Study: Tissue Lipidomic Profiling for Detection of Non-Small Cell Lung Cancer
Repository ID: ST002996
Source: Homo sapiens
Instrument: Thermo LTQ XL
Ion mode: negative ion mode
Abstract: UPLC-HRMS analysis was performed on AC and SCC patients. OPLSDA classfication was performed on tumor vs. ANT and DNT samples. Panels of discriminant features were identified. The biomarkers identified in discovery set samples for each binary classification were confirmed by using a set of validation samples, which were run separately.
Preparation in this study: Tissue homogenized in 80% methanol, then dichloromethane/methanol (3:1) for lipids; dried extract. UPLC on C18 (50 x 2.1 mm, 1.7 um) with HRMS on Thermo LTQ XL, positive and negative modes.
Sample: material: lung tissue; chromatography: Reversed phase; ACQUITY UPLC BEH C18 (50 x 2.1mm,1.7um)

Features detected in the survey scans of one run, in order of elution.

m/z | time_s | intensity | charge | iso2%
803.509 | 138 | 1.7e5 | 1 | -
174.860 | 138 | 1.2e5 | - | -
116.327 | 138 | 1.0e5 | - | -
160.841 | 138 | 9.4e4 | - | -
477.304 | 138 | 9.3e4 | - | -
182.861 | 138 | 7.8e4 | - | -
249.978 | 138 | 7.1e4 | - | -
198.839 | 138 | 7.0e4 | - | -
325.078 | 138 | 6.7e4 | - | -
166.014 | 138 | 6.6e4 | - | -
191.035 | 138 | 6.2e4 | - | -
169.040 | 138 | 5.4e4 | - | -
465.580 | 138 | 5.3e4 | - | -
124.039 | 138 | 5.0e4 | - | -
262.769 | 139 | 3.8e5 | - | -
231.931 | 139 | 3.2e5 | - | -
481.299 | 139 | 1.6e5 | - | -
655.422 | 139 | 1.6e5 | 1 | -
931.618 | 139 | 1.5e5 | 1 | -
558.365 | 139 | 1.4e5 | - | -
199.849 | 139 | 1.3e5 | - | -
323.079 | 139 | 1.0e5 | - | -
535.360 | 139 | 9.7e4 | - | -
135.970 | 139 | 8.9e4 | - | -
179.859 | 139 | 8.7e4 | - | -
531.346 | 139 | 8.4e4 | - | -
687.415 | 139 | 6.9e4 | - | -
216.041 | 139 | 6.5e4 | - | -
274.074 | 139 | 6.4e4 | - | -
186.045 | 139 | 6.2e4 | - | -
202.025 | 139 | 4.6e4 | - | -
197.852 | 140 | 3.5e5 | - | -
195.855 | 140 | 2.8e5 | - | -
260.772 | 140 | 2.6e5 | - | -
264.767 | 140 | 2.4e5 | - | -
134.893 | 140 | 1.5e5 | - | -
406.109 | 140 | 1.4e5 | - | -
550.283 | 140 | 1.4e5 | - | -
266.764 | 140 | 1.1e5 | - | -
178.858 | 140 | 1.1e5 | - | -
177.859 | 140 | 1.1e5 | - | -
197.807 | 140 | 1.1e5 | - | -
136.998 | 140 | 8.7e4 | - | -
162.838 | 140 | 8.0e4 | - | -
179.035 | 140 | 7.8e4 | - | -
210.848 | 140 | 7.7e4 | - | -
176.858 | 140 | 7.6e4 | - | -
595.262 | 140 | 6.6e4 | - | -
201.847 | 140 | 6.4e4 | - | -
124.003 | 140 | 6.3e4 | - | -
198.041 | 140 | 6.2e4 | - | -
277.073 | 140 | 6.0e4 | - | -
100.932 | 140 | 5.6e4 | - | -
237.041 | 140 | 5.5e4 | - | -
370.279 | 141 | 2.5e5 | 1 | -
176.825 | 141 | 2.4e5 | - | -
180.859 | 141 | 1.8e5 | - | -
159.019 | 141 | 1.2e5 | - | -
117.020 | 141 | 1.0e5 | - | -
212.849 | 141 | 9.8e4 | - | -
517.355 | 141 | 8.4e4 | - | -
196.842 | 141 | 8.3e4 | - | -
601.280 | 141 | 7.8e4 | - | -
145.003 | 141 | 7.5e4 | - | -
226.073 | 141 | 6.6e4 | - | -
206.850 | 141 | 6.3e4 | - | -
269.212 | 141 | 5.9e4 | - | -
154.998 | 141 | 5.8e4 | - | -
175.827 | 141 | 5.7e4 | - | -
499.309 | 141 | 4.6e4 | - | -
547.366 | 142 | 4.5e5 | 1 | -
454.323 | 142 | 3.8e5 | - | -
534.357 | 142 | 3.4e5 | - | -
308.984 | 142 | 2.4e5 | - | -
228.798 | 142 | 1.3e5 | - | -
457.298 | 142 | 1.0e5 | - | -
723.598 | 142 | 1.0e5 | - | -
546.370 | 142 | 1.0e5 | - | -
195.810 | 142 | 8.3e4 | - | -
209.849 | 142 | 6.9e4 | - | -
260.983 | 144 | 1.2e5 | - | -
460.330 | 144 | 8.6e4 | - | -
470.025 | 144 | 7.7e4 | - | -
238.073 | 144 | 5.0e4 | - | -
459.327 | 146 | 1.7e5 | - | -
442.121 | 147 | 5.7e4 | - | -
195.050 | 147 | 5.7e4 | - | -
192.031 | 147 | 5.3e4 | - | -
217.835 | 147 | 5.2e4 | - | -
123.055 | 148 | 6.8e4 | - | -
122.043 | 148 | 5.2e4 | - | -
469.021 | 149 | 4.5e5 | - | -
577.375 | 149 | 3.4e5 | 1 | -
155.873 | 149 | 5.9e4 | - | -
439.322 | 149 | 4.7e4 | - | -
425.364 | 150 | 8.0e4 | - | -
112.988 | 150 | 6.4e4 | - | -
560.373 | 150 | 4.7e4 | - | -
167.903 | 150 | 4.6e4 | - | -
495.315 | 153 | 3.7e5 | 1 | -
